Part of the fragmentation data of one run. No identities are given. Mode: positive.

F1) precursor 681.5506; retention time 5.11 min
[681.552=100.00;622.472=27.64;498.486=14.58;468.469=4.03;474.472=3.33;583.247=1.75;433.138=1.51;639.303=1.43;331.138=1.17;621.296=1.16;639.328=1.02;387.189=0.95]

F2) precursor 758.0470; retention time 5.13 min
[758.042=100.00;698.531=14.34;697.517=12.09;184.074=11.66;518.316=6.95;728.487=5.95;698.497=4.48;492.484=4.01;654.412=2.89;638.446=2.57;506.370=2.54;675.529=2.20;281.046=2.18;615.909=1.82]

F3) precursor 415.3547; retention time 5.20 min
[415.358=100.00;151.077=43.04;177.091=19.70;191.107=16.69;205.127=12.21;338.175=3.92;387.334=3.15;176.088=2.83;163.080=2.72;159.080=2.69;159.115=2.02;341.274=1.97;165.093=1.37;151.098=1.31]

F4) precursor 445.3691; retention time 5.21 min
[445.373=100.00;417.375=23.60;341.033=22.79;403.370=15.08;365.173=11.41;165.088=10.23;385.345=9.38;427.356=8.23;428.410=6.59;139.071=6.44;399.373=6.37;151.080=5.87;235.164=4.89;385.357=4.69]

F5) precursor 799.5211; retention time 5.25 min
[781.554=100.00;184.073=35.29;185.076=4.88;444.217=4.41;740.454=3.25;680.438=3.10]

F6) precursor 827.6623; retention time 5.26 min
[809.588=100.00;184.074=17.13]

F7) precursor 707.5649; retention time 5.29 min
[707.562=100.00;648.493=23.34;524.503=11.99;500.484=1.82;494.492=1.36;677.997=0.94;184.069=0.74]

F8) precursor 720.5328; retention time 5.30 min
[720.531=100.00;518.492=9.55;500.483=8.97;690.995=6.67;184.074=3.03;680.428=2.91;461.783=1.56;280.263=1.50;262.253=1.11;691.497=1.10;718.247=0.95;654.408=0.81;501.489=0.79;519.487=0.59]

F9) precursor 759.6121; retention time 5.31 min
[701.557=100.00;184.073=71.72;185.077=7.96;618.511=6.39;576.497=5.89;369.355=4.09;741.534=3.78]

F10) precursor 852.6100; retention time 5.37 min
[852.607=100.00;834.598=96.68;184.073=18.77]

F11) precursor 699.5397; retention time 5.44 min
[699.534=100.00;640.467=23.90;516.474=11.55;146.983=1.19;494.489=0.79]

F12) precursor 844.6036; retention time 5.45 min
[844.602=100.00;826.591=42.80;184.072=23.93;810.598=20.34;716.484=3.49;454.335=3.00;453.331=2.63;808.583=2.57;785.478=2.43]

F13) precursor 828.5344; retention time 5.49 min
[810.597=100.00;184.073=19.06]

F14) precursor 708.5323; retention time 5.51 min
[708.532=100.00;506.492=10.64;678.991=8.54;488.490=7.19;668.445=2.49;369.359=2.22;679.509=1.51;679.013=1.51;648.455=1.47;184.072=1.05;177.124=1.03;250.254=0.92;525.515=0.88;86.098=0.54]

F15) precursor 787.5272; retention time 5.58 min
[787.526=100.00;184.072=20.84;769.575=19.49;601.529=12.36;770.542=4.78;185.075=4.26;769.613=4.09;601.505=4.02;444.221=3.19;724.533=2.65;704.525=2.61;728.438=2.32;785.077=2.29;367.332=2.12]

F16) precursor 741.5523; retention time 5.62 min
[741.544=100.00;682.476=19.97;558.484=11.35;730.533=3.67;184.071=1.63;502.335=0.95;693.428=0.94]

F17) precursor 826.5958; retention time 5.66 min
[808.582=100.00;826.592=77.49;184.073=21.25]

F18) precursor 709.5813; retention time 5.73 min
[709.576=100.00;650.505=20.64;526.517=11.95;502.479=1.09;496.507=1.09;650.555=1.06;184.072=0.69;707.325=0.66;520.509=0.62]

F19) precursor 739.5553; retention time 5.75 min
[556.508=100.00;680.492=63.70;598.492=6.96;726.549=6.83;737.208=6.42;534.522=5.86;726.575=5.31;725.550=4.10;146.982=3.75;184.069=3.06]

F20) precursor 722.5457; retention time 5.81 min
[722.546=100.00;502.498=8.59;520.504=7.45;693.003=7.29;682.442=2.87;520.525=1.92;462.800=1.49;663.517=1.48;693.522=1.35;280.262=1.32;682.467=1.31;720.268=1.20;264.270=1.14;184.079=1.11]

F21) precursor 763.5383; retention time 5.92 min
[725.554=100.00;622.489=58.05;705.583=56.87;666.481=44.35;733.535=40.17;184.072=32.64;542.488=20.35;704.498=16.42;704.576=11.46;703.998=10.16;574.494=9.89;734.032=9.05;580.500=8.75;726.565=7.41]

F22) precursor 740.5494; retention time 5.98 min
[740.554=100.00;599.502=20.54;184.074=12.62;681.503=4.50;557.505=1.59;728.531=1.53;728.503=0.86;729.539=0.77;681.452=0.73;523.478=0.65;478.284=0.62]

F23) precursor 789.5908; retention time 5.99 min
[603.531=100.00;706.538=38.31;184.073=14.78;729.520=13.88;600.516=9.16;730.512=9.02;772.537=8.65;772.565=8.65;648.525=6.57;573.471=5.59;751.578=5.12;629.419=4.69;369.347=4.44;751.552=3.42]

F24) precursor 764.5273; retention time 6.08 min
[623.503=100.00;184.073=48.79;579.529=5.69;762.129=3.29;339.288=3.29]

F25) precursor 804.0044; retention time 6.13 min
[745.473=100.00;621.484=83.64;184.074=11.35;783.561=8.83;599.505=7.85;801.993=6.96;784.578=6.43;782.562=3.44]

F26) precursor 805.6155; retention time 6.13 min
[746.480=100.00;184.072=92.75;622.488=91.85;782.565=29.30;621.484=15.93;745.485=8.78;645.505=4.98]

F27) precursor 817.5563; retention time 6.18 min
[759.570=100.00;184.073=23.68;806.563=16.23;758.559=10.70;785.586=4.85;734.555=3.30]

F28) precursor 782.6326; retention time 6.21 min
[184.073=100.00;780.075=24.69;125.000=12.67;184.859=9.08;496.340=8.94;185.066=7.21;185.169=7.21;184.966=5.95;86.098=5.03;526.329=4.43;478.328=3.22;166.063=3.03]

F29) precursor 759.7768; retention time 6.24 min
[184.073=100.00;185.075=39.52;757.150=17.35;125.000=10.16;184.962=5.35;497.340=4.13;86.098=3.83]

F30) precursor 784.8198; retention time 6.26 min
[184.073=100.00;185.076=36.67;186.077=14.66;782.069=8.08;125.000=4.41]

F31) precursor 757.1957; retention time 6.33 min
[184.074=100.00;185.078=11.86;478.343=8.67;558.504=3.37]

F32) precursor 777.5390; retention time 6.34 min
[777.544=100.00;502.333=16.00;478.331=10.71;649.416=4.46;575.505=4.31;637.435=1.58;737.429=1.56;772.510=1.55;184.074=1.43;605.531=1.33;479.325=1.25;503.326=1.25;605.562=1.14;490.295=1.03]

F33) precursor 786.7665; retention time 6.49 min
[184.073=100.00;185.076=44.37;186.078=19.31;784.077=11.77;125.000=4.38]

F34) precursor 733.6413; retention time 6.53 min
[184.073=100.00;185.076=33.01;186.078=13.06;715.599=5.57]

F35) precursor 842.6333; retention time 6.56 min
[784.583=100.00;842.634=30.49;184.073=11.64]

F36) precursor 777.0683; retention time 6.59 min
[777.068=100.00;478.338=6.73;528.340=6.26;184.075=5.80;710.471=5.18;601.513=4.61;648.955=4.29;734.577=3.51;636.531=3.19;719.582=3.04;636.557=2.62;635.565=2.61;502.335=2.54;385.273=2.23]

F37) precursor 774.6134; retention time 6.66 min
[184.073=100.00;385.273=83.47;390.276=40.01;185.076=27.70;633.520=20.35;186.078=11.18;772.118=6.97;508.281=4.86;756.533=4.31]

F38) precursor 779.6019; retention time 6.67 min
[779.596=100.00;720.527=19.51;596.536=13.04;478.330=0.71]

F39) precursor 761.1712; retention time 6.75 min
[184.073=100.00;185.076=25.86;759.157=10.09;125.000=5.36]

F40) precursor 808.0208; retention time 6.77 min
[184.072=100.00;782.561=39.29;749.503=18.14;783.573=15.02;625.496=7.11;184.093=6.00;805.971=5.37;798.556=5.35;760.587=3.92;185.069=3.86;723.472=3.82;649.519=3.62;599.503=3.48]

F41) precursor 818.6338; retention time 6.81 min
[760.583=100.00;184.072=52.52]

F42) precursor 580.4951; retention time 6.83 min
[563.463=100.00;517.457=55.70;293.174=29.04;275.163=25.04;257.154=11.36;247.167=11.15;229.157=11.05;545.450=9.17;191.104=6.78;149.094=5.99;219.097=5.33;283.205=4.40;275.189=4.25;545.472=3.95]

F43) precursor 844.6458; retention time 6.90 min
[786.600=100.00;844.640=35.30;184.074=11.88]

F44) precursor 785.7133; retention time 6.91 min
[184.073=100.00;185.076=12.56;783.083=4.00]

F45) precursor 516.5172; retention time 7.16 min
[264.269=100.00;516.515=59.67;369.350=22.08]

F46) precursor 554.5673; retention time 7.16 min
[536.530=100.00;265.271=39.18;264.268=22.64;266.275=20.21;518.516=11.25;283.284=5.37;253.271=3.59;284.286=3.20;534.524=3.10]

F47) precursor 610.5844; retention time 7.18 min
[610.582=100.00;575.487=29.71;283.264=11.05;369.348=10.46;59.063=6.22;593.507=4.14;338.274=3.57;311.254=2.44;339.280=2.11;264.275=2.00;534.524=1.92;313.266=1.72;339.306=1.53;312.249=1.47]

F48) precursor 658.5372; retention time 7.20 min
[658.539=100.00;337.275=84.08;641.506=37.35;623.507=17.50;361.280=15.10;623.484=9.94;287.260=9.14;287.233=7.63;339.294=6.15;203.182=5.88;269.231=5.17;177.159=3.48;363.295=3.32;641.549=2.94]

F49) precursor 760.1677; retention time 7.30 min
[184.073=100.00;185.076=8.82;742.622=3.27]

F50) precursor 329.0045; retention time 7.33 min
[98.986=100.00;329.000=63.72;174.992=37.28;253.000=30.03;176.991=23.18;250.998=20.15]

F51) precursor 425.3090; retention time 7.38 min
[425.311=100.00;162.949=19.45;222.021=10.68;118.918=4.34;240.024=3.70;416.295=3.25;416.311=3.25;162.966=3.05;262.246=2.58;262.274=2.58;262.260=1.93]

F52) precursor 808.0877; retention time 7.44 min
[808.098=100.00;748.563=54.04;749.514=39.41;749.562=37.07;624.574=34.66;625.521=32.62;184.073=29.30;625.567=19.74;788.614=15.21;790.644=11.14;628.606=9.19;806.027=8.44;603.527=6.49;624.608=6.44]

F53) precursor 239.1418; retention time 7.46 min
[239.142=100.00;197.092=27.05;84.083=17.40;163.073=15.28;127.051=11.78;155.044=11.03;197.136=8.93;110.023=7.62;170.082=6.76;105.035=6.52;128.038=5.70;137.025=5.58;126.091=5.36;102.094=5.09]

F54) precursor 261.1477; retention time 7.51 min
[98.977=100.00;141.040=62.65;261.147=48.12;201.063=47.51;177.065=41.28;99.978=33.50;159.994=28.25;141.008=28.00;219.100=27.56;160.039=23.55;159.038=23.47;98.989=22.23;140.001=22.02;159.017=21.91]

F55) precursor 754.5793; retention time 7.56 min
[754.576=100.00;369.350=39.31;363.290=18.31;392.291=10.14;613.545=7.19;370.352=2.52;719.562=2.33;147.117=1.71;371.359=1.56;205.196=1.53;367.333=1.36;307.295=1.27;257.225=1.21]

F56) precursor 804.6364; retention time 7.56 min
[184.074=100.00;745.474=48.44;621.487=42.85;413.275=16.53;531.371=16.43;414.265=15.21;786.641=13.53;507.362=12.18;787.588=12.18;577.510=11.59;642.615=11.00;185.084=8.11;575.510=6.94;385.273=6.62]

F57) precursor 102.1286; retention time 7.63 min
[60.048=100.00;102.128=56.79;60.084=12.74;58.069=3.98]

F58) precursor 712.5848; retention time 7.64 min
[712.585=100.00;369.352=87.94;677.536=8.34;309.206=6.57;291.199=6.38;523.475=6.11;293.206=6.10;367.339=6.09;495.254=5.15;677.566=4.97;295.224=4.90;203.184=3.81;695.557=3.76;219.207=3.69]

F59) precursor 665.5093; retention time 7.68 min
[609.393=100.00;553.332=73.87;497.273=62.90;496.271=52.23;552.325=31.30;440.209=19.56;495.267=14.46;441.204=12.95;608.391=11.37;310.279=8.74;608.365=8.41;312.294=7.86;384.153=6.30;311.301=6.23]

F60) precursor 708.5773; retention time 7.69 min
[708.574=100.00;575.506=60.16;663.453=44.48;435.310=22.28;607.383=22.00;411.317=19.75;551.324=12.40;437.328=11.10;495.247=9.09;575.535=8.33;549.499=7.66;691.547=5.37;409.285=4.96;369.351=3.14]

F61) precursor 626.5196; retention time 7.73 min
[369.353=100.00;161.131=9.97;281.249=5.26;233.233=4.79;339.286=4.34;95.103=3.83;591.535=3.82]

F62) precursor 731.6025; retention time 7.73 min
[340.294=100.00;339.290=96.96;392.294=54.83;393.294=52.01;590.556=41.68;184.071=36.65;370.352=28.69;368.339=18.41;713.582=17.11;729.276=8.97;714.581=8.88;367.331=8.64;549.501=6.12;475.334=5.17]

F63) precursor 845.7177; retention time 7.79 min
[787.666=100.00;184.073=20.19;652.607=4.25;786.563=3.01]

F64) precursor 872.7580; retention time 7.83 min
[872.753=100.00;814.686=17.82;813.572=9.72;184.073=4.73;801.682=3.18;86.098=2.55;689.580=2.19;812.653=2.14;198.087=1.91;837.657=1.88;854.676=1.27;667.597=1.02;855.647=1.01;813.671=0.70]

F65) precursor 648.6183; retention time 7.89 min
[630.616=100.00;264.267=40.50;648.628=27.32;612.604=10.64;282.273=7.68;371.358=6.19;252.270=4.74;370.347=3.48]

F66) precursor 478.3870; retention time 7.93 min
[88.114=100.00;478.392=50.54;418.328=6.70;371.083=6.30]

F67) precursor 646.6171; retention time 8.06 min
[628.594=100.00;262.254=23.69;264.267=18.42;610.591=10.67;280.264=3.91]

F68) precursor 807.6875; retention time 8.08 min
[807.685=100.00;748.618=18.60;624.622=6.79;184.073=2.19;748.518=1.46;624.556=1.01;805.099=0.75;624.499=0.73;772.646=0.71]

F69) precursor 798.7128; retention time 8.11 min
[780.671=100.00;618.617=47.49;264.269=22.52;600.607=13.38;636.628=6.37]

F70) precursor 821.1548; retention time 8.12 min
[821.160=100.00;618.621=4.23;619.613=3.09;791.622=3.07;601.624=2.70;547.397=2.45;781.551=2.13;761.626=1.80;762.590=1.68;548.399=1.68;818.568=1.68;638.602=1.68;762.556=1.56;600.615=1.44]

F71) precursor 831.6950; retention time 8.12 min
[831.696=100.00;669.656=27.69;651.647=10.62;184.073=8.68;668.653=3.77;650.637=1.81;771.592=1.16;813.689=1.06;633.636=0.89]

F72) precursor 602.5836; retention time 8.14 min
[602.589=100.00;262.254=35.82;567.526=12.94;280.259=9.96;236.235=9.92;250.255=5.42;584.574=4.72;264.270=4.44;584.593=3.28;370.364=2.79;572.575=1.73;264.286=1.47;371.341=1.40;585.524=1.31]

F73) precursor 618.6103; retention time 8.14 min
[618.616=100.00;264.270=21.17;250.251=4.85;282.279=4.11;600.590=3.49;588.594=3.29;600.610=3.25;616.622=2.56;616.602=1.08;252.260=1.03;264.300=0.79;236.228=0.67]

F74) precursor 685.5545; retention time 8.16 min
[685.554=100.00;369.350=74.90;317.210=23.99;243.207=5.16;299.204=4.05;535.404=3.83;667.540=3.20;203.186=3.14;259.249=2.66;189.162=2.65;367.340=2.64;149.131=2.52;161.133=2.45]

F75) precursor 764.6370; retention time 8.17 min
[764.626=100.00;491.375=23.21;467.369=11.87;575.504=11.74;465.359=11.07;579.526=9.99;603.534=9.41;747.604=3.77;493.387=3.07;184.073=3.00;640.606=2.94;579.555=2.78;577.527=2.68;369.356=2.34]

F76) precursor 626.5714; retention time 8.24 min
[591.528=100.00;626.569=39.94;339.292=22.35;327.290=17.36;609.561=4.11;257.117=3.97]

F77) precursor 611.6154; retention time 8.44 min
[611.614=100.00;593.608=68.77;370.357=31.06;575.590=28.42;369.352=23.58;238.259=9.14;121.107=6.52;593.653=6.19;275.196=5.62;239.168=5.23;300.055=4.40;161.114=4.29;149.133=3.10;133.105=2.93]

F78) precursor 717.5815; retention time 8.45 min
[371.356=100.00;370.353=98.04;372.360=43.19;369.354=42.76;615.477=16.61;629.495=9.05;715.292=7.06;260.242=6.69;184.070=6.25;162.137=5.92;258.233=5.85;148.121=5.68;349.199=5.53;257.223=5.24]

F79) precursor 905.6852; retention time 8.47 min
[870.723=100.00;746.602=41.22;614.484=32.59;576.503=28.25;590.485=19.67;575.502=17.67;852.719=15.35;613.481=14.53;616.501=12.56;745.597=12.36;588.470=9.52;589.480=9.50;615.498=6.68;817.591=6.48]

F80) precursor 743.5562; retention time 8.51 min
[743.558=100.00;599.443=14.45;613.454=10.79;231.096=2.37;245.112=1.71;375.214=1.24;575.410=1.22;615.432=1.21;558.436=0.98;655.475=0.94;557.437=0.91;559.415=0.85;642.463=0.78;571.456=0.74]

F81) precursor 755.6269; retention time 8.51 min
[755.622=100.00;370.356=14.49;369.355=10.66;59.064=4.31;147.117=1.28;368.340=0.92;499.386=0.86;737.586=0.78;385.350=0.71;243.207=0.67;257.226=0.65;233.228=0.59;135.119=0.59;175.146=0.56]

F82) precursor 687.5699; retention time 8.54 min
[687.569=100.00;369.350=62.89;319.227=13.88;669.553=6.94;301.215=4.04;189.162=3.07;243.208=2.75;147.117=2.41]

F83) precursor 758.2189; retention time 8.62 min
[758.218=100.00;184.072=16.99;281.051=15.61;503.107=10.17;429.088=6.80;341.018=6.23;355.071=5.22;415.033=4.32;221.083=2.69;147.064=1.73;207.032=1.45;326.970=1.08;756.165=1.04;755.820=0.93]

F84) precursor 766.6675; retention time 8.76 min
[766.669=100.00;88.113=18.35;577.512=1.82;467.377=1.31;184.074=1.10;369.382=1.02;467.363=0.95;625.527=0.95;749.551=0.83;369.345=0.80;581.519=0.73]

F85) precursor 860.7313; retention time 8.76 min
[825.692=100.00;860.726=54.98;549.485=12.44;597.483=6.74;543.436=4.74;259.206=4.13;547.473=3.84]

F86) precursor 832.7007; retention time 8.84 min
[832.700=100.00;815.669=34.20;184.072=9.77;559.429=9.33;533.417=8.23;587.460=6.67;649.512=5.88;521.461=5.08;773.494=5.03;577.522=4.22;615.494=4.16;523.471=4.00;561.449=3.59;531.403=3.47]

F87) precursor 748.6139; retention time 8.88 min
[748.613=100.00;432.350=15.44;369.348=11.84;730.620=4.15;430.979=1.65;492.373=1.51;492.400=1.51;184.073=1.46;369.387=1.31;640.568=1.29;713.567=0.91;243.221=0.89;670.601=0.88;432.394=0.71]

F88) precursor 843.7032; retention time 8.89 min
[843.711=100.00;549.485=11.26;615.497=10.82;587.464=8.40;825.699=8.15;184.073=5.85;589.480=4.76;561.447=4.25;277.215=2.46;543.441=0.66;826.685=0.63;523.445=0.61;569.447=0.57;477.392=0.57]

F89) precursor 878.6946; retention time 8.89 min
[549.488=100.00;827.709=54.90;843.707=49.52;615.497=45.55;587.462=39.22;561.448=33.16;589.484=26.07;860.733=25.97;825.693=21.04;605.472=19.25;599.502=13.52;571.472=12.69;277.217=12.43;545.458=9.10]

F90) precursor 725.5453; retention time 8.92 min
[725.548=100.00;370.354=17.02;369.350=10.17;357.201=4.25;599.449=3.65;679.511=3.54;639.461=3.34;707.545=3.06;708.572=1.21;707.524=1.17;367.340=1.12;690.598=1.02;369.386=0.92;558.440=0.92]

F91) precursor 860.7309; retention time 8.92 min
[860.726=100.00;825.693=78.37;549.486=24.57;843.699=16.89;523.471=11.45;587.464=6.90;615.493=6.48;259.203=5.44;589.471=4.71;563.459=4.45;842.712=3.94;561.461=3.75;569.459=3.60;563.487=2.97]

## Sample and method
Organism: Homo sapiens
Study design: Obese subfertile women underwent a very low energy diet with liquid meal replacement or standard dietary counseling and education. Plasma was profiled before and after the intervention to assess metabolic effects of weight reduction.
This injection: material: plasma
Title: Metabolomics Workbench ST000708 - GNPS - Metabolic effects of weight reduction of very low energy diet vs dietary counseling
